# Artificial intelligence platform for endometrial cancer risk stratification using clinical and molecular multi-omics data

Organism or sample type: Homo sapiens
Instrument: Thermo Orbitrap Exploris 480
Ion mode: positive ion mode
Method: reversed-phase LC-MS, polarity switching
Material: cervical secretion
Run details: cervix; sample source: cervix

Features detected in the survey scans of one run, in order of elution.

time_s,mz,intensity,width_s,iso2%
646,302.020,6.6e5,4,-
646,520.340,6.4e5,6,-
646,83.086,6.2e5,25,-
647,315.080,1.4e6,5,-
647,526.314,1.4e6,5,-
647,524.298,1.1e6,6,-
648,221.223,3.2e6,8,-
648,107.967,2.0e6,4,-
648,338.342,1.6e6,4,-
648,371.997,1.3e6,11,-
648,524.371,2.0e6,3,-
648,256.264,1.5e6,4,-
648,781.559,1.4e6,4,-
648,382.441,8.6e5,3,-
648,546.281,8.1e5,5,-
649,84.081,3.3e6,13,-
649,780.553,1.5e6,5,-
649,254.983,9.7e5,9,-
649,118.086,8.7e5,6,-
649,548.296,7.1e5,3,-
649,284.870,7.0e5,4,-
650,142.939,1.9e6,5,-
650,80.050,1.4e6,23,-
650,306.852,9.9e5,3,-
650,271.973,8.3e5,6,-
650,246.924,1.2e6,4,-
650,328.927,7.2e5,5,-
652,228.984,1.3e6,7,-
652,496.340,3.2e6,3,-
652,518.322,7.6e5,6,-
652,522.356,5.1e5,3,-
653,154.120,4.2e6,10,-
653,280.264,1.3e6,8,-
653,296.259,8.6e5,4,-
653,320.256,8.3e5,11,-
653,318.240,6.4e5,9,-
653,415.212,5.9e5,2,-
654,164.930,8.7e5,9,-
654,186.995,3.7e6,19,-
654,132.135,1.1e6,4,-
654,128.954,8.7e5,7,-
654,138.089,7.4e5,13,-
655,268.999,4.1e6,19,-
656,102.091,3.6e6,12,-
657,288.992,7.6e5,6,-
658,124.024,2.6e6,4,-
658,186.080,5.3e5,8,-
658,184.082,3.4e6,15,-
658,247.004,3.0e6,16,20
658,165.051,2.3e6,11,14
658,329.007,1.1e6,14,18
659,112.979,1.0e6,13,-
659,203.113,8.4e5,11,-
659,360.958,6.0e5,16,-
660,74.060,3.9e6,11,-
660,181.029,3.6e6,10,-
660,200.060,3.3e6,12,-
660,158.049,3.0e6,11,41
660,198.989,2.8e6,21,-
660,322.990,1.7e6,17,18
660,304.970,1.2e6,14,-
660,404.993,1.1e6,13,-
660,282.014,7.4e5,13,-
660,364.978,6.8e5,15,-
660,317.022,6.2e5,12,-
660,301.045,6.1e5,10,-
660,319.055,5.4e5,9,-
660,177.080,5.4e5,13,-
660,338.968,5.5e6,22,-
660,90.526,3.3e6,34,-
660,420.971,3.2e6,15,-
660,297.991,1.6e6,12,-
660,502.974,1.2e6,11,-
660,380.956,1.2e6,13,-
660,117.022,9.5e5,26,-
660,192.008,8.3e5,9,-
660,298.953,8.0e5,12,-
660,330.969,7.1e5,11,-
660,462.959,7.1e5,11,-
660,154.977,6.5e5,14,-
660,300.024,5.9e5,14,-
660,356.978,5.9e5,17,-
660,414.954,5.1e5,28,-
661,70.013,2.2e6,5,-
661,97.991,2.1e6,11,-
661,190.012,1.9e6,9,-
661,176.023,1.1e6,34,-
661,248.066,1.0e6,8,-
661,99.531,7.9e5,26,-
661,362.957,7.4e5,11,-
661,219.091,6.2e5,11,-
661,341.001,5.9e5,17,-
661,496.957,5.4e5,11,-
662,158.973,1.7e6,17,-
662,280.955,1.1e6,12,-
662,426.988,8.9e5,17,-
662,143.995,7.6e5,24,-
662,199.001,1.9e6,13,33
662,176.983,1.4e6,18,-
662,356.940,7.7e5,11,-
662,508.991,5.3e5,15,-
662,233.055,5.1e5,7,-
663,281.952,4.9e5,11,-
664,70.013,2.6e6,3,-
664,99.512,1.6e6,21,-
664,81.521,9.3e5,17,-
665,155.013,9.0e5,31,-
665,100.510,7.0e5,19,-
666,277.993,1.3e6,40,-
666,79.018,5.1e6,9,-
668,102.091,1.7e6,21,-
668,88.023,1.4e6,11,-
670,70.013,3.5e6,9,-
672,353.979,6.4e5,48,-
674,71.029,1.7e6,20,-
675,82.537,2.6e6,35,-
676,88.023,1.8e6,3,-
678,113.986,1.4e6,21,-
678,88.023,1.9e6,3,-
678,81.521,7.3e5,5,-
681,97.992,1.9e6,10,-
682,71.029,1.7e6,8,-
682,70.013,4.8e6,17,-
682,122.019,6.6e5,38,-
686,88.023,1.7e6,5,-
689,70.013,4.5e6,6,-
690,88.023,1.7e6,3,-
690,71.029,1.6e6,15,-
690,80.050,9.7e5,9,-
693,124.024,1.9e6,6,-
696,97.991,1.6e6,9,-
696,90.526,1.3e6,8,-
699,104.992,3.0e6,10,-
701,116.986,5.4e6,59,-
701,104.992,2.9e6,9,-
702,76.039,6.4e5,9,-
707,97.991,1.5e6,7,-
707,71.029,1.1e6,8,-
711,97.991,1.4e6,6,-
711,88.023,1.4e6,3,-
717,118.123,2.0e6,4,-
